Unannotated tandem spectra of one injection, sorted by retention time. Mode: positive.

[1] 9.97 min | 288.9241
big peaks, over 33% | 90.978	220.929	250.942
mid-size peaks, 8 to 33% | 179.902	181.938	194.912	201.893	229.891	265.917	270.873	274.904	285.934	287.105	288.924

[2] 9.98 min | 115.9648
big peaks, over 33% | 74.936	93.053	94.021	103.027	106.030	115.962
mid-size peaks, 8 to 33% | 98.059

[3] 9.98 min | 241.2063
big peaks, over 33% | 90.974	123.119	124.117	125.985	182.967	199.939	200.964	201.080	207.049	217.934	218.040	233.928	234.959	239.147

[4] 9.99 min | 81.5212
big peaks, over 33% | 79.017
mid-size peaks, 8 to 33% | 79.516

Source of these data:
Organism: Homo sapiens
Acquired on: maXis
Run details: extract: ethanol-water (1:1); method: C18 reverse phase, ESI positive, maXis; clinical group: healthy; material: hand skin swab
Title: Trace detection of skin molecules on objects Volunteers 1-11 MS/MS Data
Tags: proteomics
MassIVE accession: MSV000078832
